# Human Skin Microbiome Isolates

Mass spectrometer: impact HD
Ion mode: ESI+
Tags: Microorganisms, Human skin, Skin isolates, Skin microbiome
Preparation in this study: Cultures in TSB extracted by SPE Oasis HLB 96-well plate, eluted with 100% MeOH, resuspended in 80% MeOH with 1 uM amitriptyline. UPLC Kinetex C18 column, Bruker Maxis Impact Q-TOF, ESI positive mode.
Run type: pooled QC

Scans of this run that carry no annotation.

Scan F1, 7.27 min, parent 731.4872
109.0710:2 151.1258:2 176.9713:4 194.9836:100 195.9875:4 537.4881:15 538.4893:8 559.4663:3 731.4843:14

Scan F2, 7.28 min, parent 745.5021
167.0318:8 194.9831:100 195.9857:5 225.0284:4 239.0820:6 281.0393:4 299.0497:18 300.0506:9 301.0466:6 344.9683:3 359.0185:9 360.0203:4 361.0178:7 416.0328:4 551.5004:15 552.5053:9 573.4802:4 745.5021:14

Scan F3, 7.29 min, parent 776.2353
167.0331:11 223.0465:30 225.0260:16 281.0374:11 284.9967:30 299.0498:56 300.0509:13 341.0097:14 355.0615:100 356.0628:38 357.0594:31 359.0197:55 360.0204:12 361.0199:13 371.0919:33 372.0913:12 429.0825:19 430.0830:11

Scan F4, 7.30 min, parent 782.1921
223.0440:10 282.0402:5 284.9983:5 285.9951:7 299.0505:6 300.0504:12 301.0503:11 355.0585:12 356.0612:22 357.0595:23 358.0575:9 359.0227:5 359.0642:6 360.0166:11 361.0206:6 373.0870:6 551.5082:5 782.1931:100

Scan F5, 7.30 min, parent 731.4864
194.9836:100 195.9873:4 537.4862:14 538.4887:7 559.4673:5 731.4863:13

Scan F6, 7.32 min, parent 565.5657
281.2828:16 282.2668:97 283.2693:24 284.2737:4 299.2935:18 300.2954:4 309.3150:15 310.2991:100 311.3019:22 312.3075:3 327.3258:18 328.3278:5 565.5639:6

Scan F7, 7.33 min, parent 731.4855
176.9702:4 194.9836:100 195.9884:3 537.4880:14 538.4931:7 559.4669:5 731.4858:12

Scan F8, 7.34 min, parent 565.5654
281.2825:16 282.2666:91 283.2697:20 284.2735:3 299.2932:17 300.2968:4 309.3146:16 310.2997:100 311.3030:26 312.3059:3 327.3263:17 328.3303:4 565.5651:4

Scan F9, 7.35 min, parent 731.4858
176.9710:4 194.9832:100 195.9869:4 537.4856:16 538.4875:7 559.4681:4 731.4880:12

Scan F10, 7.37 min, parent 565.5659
281.2816:14 282.2668:100 283.2696:20 284.2719:2 299.2935:17 300.2980:4 309.3156:14 310.2998:97 311.3032:22 327.3259:16 328.3311:5 565.5621:4

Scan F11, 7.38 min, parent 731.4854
176.9715:3 194.9832:100 195.9868:4 537.4863:20 538.4904:8 560.4790:2 731.4886:12

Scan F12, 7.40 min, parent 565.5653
281.2813:15 282.2661:100 283.2690:22 299.2929:17 300.2989:4 309.3150:16 310.2995:90 311.3019:22 327.3263:15 328.3310:5 565.5673:4

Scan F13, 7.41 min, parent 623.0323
287.9333:7 289.9328:6 291.9259:6 331.9430:13 351.9515:9 353.9468:5 391.9705:5 393.9647:25 413.9701:15 415.9667:11 455.9839:19 457.9812:7 475.9884:23 477.9858:40 540.0036:100 541.0072:9 558.0141:38 623.0317:89

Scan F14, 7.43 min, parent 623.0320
291.9265:6 329.9503:5 331.9430:13 351.9503:8 353.9471:4 373.9557:5 393.9639:27 395.9581:5 413.9702:14 415.9670:13 455.9834:19 457.9773:6 475.9892:28 477.9845:38 540.0036:96 541.0095:12 558.0159:31 623.0322:100

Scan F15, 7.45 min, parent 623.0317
289.9303:8 290.9129:6 329.9468:6 331.9436:13 351.9528:9 393.9633:26 395.9591:5 413.9706:17 415.9685:17 455.9818:24 457.9756:9 475.9890:26 477.9850:40 478.9818:7 540.0042:100 541.0078:9 558.0165:33 623.0322:100

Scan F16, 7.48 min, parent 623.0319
125.9650:6 269.9237:6 289.9308:9 329.9507:8 331.9447:13 351.9520:9 353.9474:7 393.9640:24 413.9703:16 415.9662:18 455.9833:23 457.9793:10 475.9891:22 477.9860:42 540.0043:100 541.0064:10 558.0155:37 623.0327:91

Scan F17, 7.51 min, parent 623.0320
125.9644:5 289.9303:10 331.9420:16 333.9395:5 351.9504:8 353.9467:6 373.9584:6 393.9626:28 413.9716:18 415.9638:16 455.9822:25 457.9798:7 475.9889:25 477.9858:40 540.0035:100 541.0039:10 558.0153:32 623.0319:85

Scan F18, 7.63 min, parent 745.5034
95.0566:2 137.1096:2 176.9711:3 194.9832:100 195.9890:3 551.4977:13 552.5082:6 553.5140:2 573.4909:6 745.4993:10

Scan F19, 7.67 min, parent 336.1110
308.0768:12 336.1105:100

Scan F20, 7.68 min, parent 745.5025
176.9718:3 194.9833:100 195.9919:3 551.5004:17 552.5042:5 573.4788:4 743.4392:5 745.5065:12

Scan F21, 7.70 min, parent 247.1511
83.0288:5 107.0324:12 120.0524:6 124.0601:100 125.0623:3 148.0630:20 154.0520:4 165.0895:6

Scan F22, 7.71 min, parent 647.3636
123.0134:2 645.4189:2 645.5345:5 647.3648:100

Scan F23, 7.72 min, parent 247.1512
65.9972:2 83.0280:7 98.0303:3 107.0308:7 120.0533:4 124.0600:100 148.0626:25 149.0687:3 154.0518:5 165.0909:13 189.0990:3

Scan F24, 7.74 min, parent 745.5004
124.0587:5 176.9748:2 194.9840:100 195.9872:5 475.2401:3 513.2468:3 551.5024:15 552.5064:6 569.3178:3 573.4810:5 574.4856:2 743.4389:6 745.5082:12

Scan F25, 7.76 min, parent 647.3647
645.3466:2 645.4261:1 645.5016:2 647.3640:100

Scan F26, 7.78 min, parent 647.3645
265.0937:1 644.5267:1 645.4362:1 645.5022:2 647.3649:100

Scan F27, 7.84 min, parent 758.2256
73.0131:14 147.0414:14 149.0205:27 167.0336:43 198.9547:20 225.0260:27 239.0795:28 281.0365:16 299.0489:100 300.0492:31 301.0505:15 341.0095:21 355.0588:42 359.0199:44 360.0220:15 415.0321:26 429.0832:23 755.4724:20

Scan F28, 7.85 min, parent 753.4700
149.0220:8 167.0326:10 198.9558:71 216.9680:13 221.0674:9 225.0249:9 239.0737:12 299.0495:26 341.0110:5 355.0618:9 359.0186:23 415.0346:14 429.0803:10 490.2552:5 503.1024:6 511.2366:8 709.3730:5 753.4700:100

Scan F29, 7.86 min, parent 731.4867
194.9837:100 195.9868:4 537.4847:12 538.4916:6 539.4890:2 559.4675:4 731.4864:12

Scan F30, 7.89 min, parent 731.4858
123.0910:3 176.9685:4 194.9830:100 195.9860:4 537.4844:14 538.4893:10 559.4699:4 687.4464:2 731.4886:11

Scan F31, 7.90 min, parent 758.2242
149.0211:13 167.0323:45 225.0262:27 239.0809:33 281.0385:20 284.9978:12 299.0490:100 300.0501:28 301.0472:12 355.0600:43 359.0188:59 360.0245:19 361.0145:12 415.0305:37 417.0288:12 429.0831:26 503.1081:22 754.4623:21

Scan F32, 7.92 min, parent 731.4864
123.0889:2 137.1077:2 176.9706:3 194.9833:100 195.9868:4 537.4864:16 538.4895:9 559.4643:3 560.4741:3 731.4835:16

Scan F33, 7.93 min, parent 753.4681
149.0221:7 167.0341:9 198.9552:63 216.9690:12 221.0648:7 239.0762:13 281.0385:10 284.9979:6 299.0478:38 300.0508:7 355.0608:19 359.0173:22 415.0299:21 429.0785:11 475.2376:8 709.3740:7 751.5235:7 753.4653:100

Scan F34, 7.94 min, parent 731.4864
95.0543:4 194.9835:100 195.9844:3 537.4885:23 538.4865:10 539.4860:2 559.4739:5 560.4702:3 728.6528:2 729.6146:2 731.4873:14

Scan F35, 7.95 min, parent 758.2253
149.0211:34 167.0341:45 198.9558:17 221.0691:13 225.0271:18 239.0774:29 281.0381:30 299.0487:100 300.0485:13 341.0073:13 355.0594:43 356.0634:14 359.0189:38 360.0195:19 361.0166:13 415.0256:31 429.0815:17 755.4707:16

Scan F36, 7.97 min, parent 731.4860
176.9706:4 194.9840:100 195.9877:5 537.4856:16 538.4954:4 559.4659:6 731.4847:10

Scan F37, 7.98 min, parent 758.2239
149.0203:21 167.0329:41 198.9553:24 225.0260:17 239.0774:38 281.0390:44 299.0490:100 300.0491:39 344.9671:18 355.0596:41 359.0193:54 360.0220:15 361.0172:16 415.0306:30 416.0272:17 429.0833:20 503.1042:20 504.1031:15

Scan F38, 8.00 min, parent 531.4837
158.9408:3 239.0705:3 529.3674:4 531.4830:100

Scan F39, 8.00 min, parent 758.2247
149.0222:33 167.0340:19 198.9547:18 225.0259:27 239.0797:36 281.0384:16 284.9941:13 299.0493:100 300.0495:17 301.0448:19 355.0631:24 356.0617:10 359.0202:48 360.0192:11 415.0315:26 416.0331:13 429.0803:19 503.1022:19

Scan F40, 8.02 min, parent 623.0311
125.9647:7 267.9291:6 289.9321:9 331.9435:18 333.9384:7 351.9535:12 353.9449:9 393.9647:30 413.9720:18 415.9672:15 455.9847:23 457.9743:7 475.9903:21 477.9863:42 540.0040:100 541.0040:11 558.0135:29 623.0326:86

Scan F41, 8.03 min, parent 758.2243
149.0209:18 167.0320:15 198.9545:26 225.0266:28 239.0797:43 240.0809:20 281.0369:33 299.0497:100 300.0486:34 301.0476:19 355.0639:35 357.0574:17 359.0191:64 360.0198:13 415.0306:36 416.0311:13 429.0807:28 504.1039:15

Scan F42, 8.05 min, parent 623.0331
204.9550:5 269.9239:6 274.9206:6 289.9341:6 329.9495:8 331.9436:17 351.9518:6 393.9651:24 413.9702:16 415.9648:12 455.9815:20 457.9781:7 475.9870:24 477.9858:43 540.0041:100 541.0035:6 558.0132:39 623.0319:95

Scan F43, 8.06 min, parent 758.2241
149.0204:17 167.0342:22 221.0665:18 225.0243:19 239.0808:44 281.0387:30 284.9995:16 299.0504:100 300.0496:24 301.0500:24 355.0606:29 359.0204:58 360.0230:18 415.0296:44 416.0275:15 429.0833:22 430.0847:16 504.1028:15

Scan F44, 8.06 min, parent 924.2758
223.0470:20 225.0256:11 284.9979:21 299.0510:41 300.0480:15 355.0607:100 356.0606:34 357.0561:26 359.0203:45 360.0206:12 361.0167:12 371.0928:42 372.0926:15 429.0843:30 430.0831:11 431.0786:12 445.1110:17 753.4691:12

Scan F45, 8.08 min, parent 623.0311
125.9660:8 269.9235:7 289.9306:8 290.9118:8 291.9247:7 331.9429:16 351.9483:14 353.9473:7 393.9638:22 413.9715:11 415.9662:19 455.9831:26 475.9899:25 477.9845:42 540.0044:100 541.0004:10 558.0151:30 623.0315:78

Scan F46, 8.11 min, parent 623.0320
269.9250:7 289.9326:11 290.9184:8 331.9448:11 351.9485:10 353.9485:8 393.9617:24 395.9597:6 413.9724:11 415.9644:9 455.9853:16 457.9763:8 475.9912:19 477.9853:37 540.0049:100 541.0084:8 558.0157:38 623.0303:92

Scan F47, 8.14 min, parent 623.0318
248.9633:6 287.9343:9 289.9307:12 331.9454:16 351.9502:9 393.9654:26 395.9636:7 413.9723:17 415.9685:12 416.9545:5 455.9819:20 457.9730:5 475.9908:18 477.9847:37 540.0035:100 541.0122:9 558.0136:37 623.0318:90

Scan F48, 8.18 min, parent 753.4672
149.0204:13 167.0330:7 198.9553:73 216.9693:9 221.0679:7 225.0269:7 239.0798:23 281.0392:9 295.0903:8 299.0502:50 344.9726:7 355.0573:19 359.0208:25 415.0316:13 429.0806:11 497.2252:7 503.1043:8 753.4683:100

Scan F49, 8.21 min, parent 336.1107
308.0779:11 336.1101:100

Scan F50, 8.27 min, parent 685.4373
683.4182:1 685.4373:100

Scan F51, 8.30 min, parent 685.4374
685.4372:100

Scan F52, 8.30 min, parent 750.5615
64.9428:4 87.0235:3 88.0805:100 89.0826:3 158.9407:3 194.9852:6 198.9550:32 226.9320:5 231.0458:4 495.2668:6 496.2698:6 497.2206:4 551.3164:4 552.3359:5 607.3891:5 685.4404:11

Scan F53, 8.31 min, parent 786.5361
105.0398:14 122.0689:14 123.0708:2 124.0599:100 125.0621:8 439.1980:6 495.2625:36 496.2678:14 551.3240:33 552.3262:17 553.3398:4 607.3923:35 608.3943:19 609.3974:3 663.4547:19 664.4553:13 665.4637:4 784.1870:2

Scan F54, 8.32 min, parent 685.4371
685.4370:100

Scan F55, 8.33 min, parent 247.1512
83.0274:6 107.0323:8 124.0605:100 125.0635:3 148.0630:27 165.0904:12 189.0938:2

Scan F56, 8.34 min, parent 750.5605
87.0239:3 88.0803:100 89.0846:3 194.9847:5 198.9547:26 301.2065:3 423.1852:2 495.2633:5 551.3227:3 552.3203:3 607.3914:7 608.3875:6 663.4487:2 685.4363:8 686.4446:7 750.5598:3

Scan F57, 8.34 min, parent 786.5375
105.0402:12 122.0692:12 123.0707:3 124.0600:100 125.0630:7 439.2018:4 495.2604:31 496.2656:8 497.2741:3 551.3265:43 552.3323:14 553.3326:3 607.3913:34 608.3959:17 609.3996:3 663.4545:28 664.4550:12 665.4562:3

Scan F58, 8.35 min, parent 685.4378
685.4378:100

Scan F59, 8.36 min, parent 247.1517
83.0278:4 107.0315:12 124.0602:100 125.0655:4 148.0630:20 165.0918:10

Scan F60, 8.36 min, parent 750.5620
83.0283:5 88.0803:100 89.0816:3 175.0149:3 194.9832:3 198.9552:26 216.9689:6 475.2352:4 495.2659:8 511.2390:3 551.3253:5 607.3990:5 608.3898:4 663.4548:4 685.4433:12 686.4339:5 687.4495:3 747.5251:4
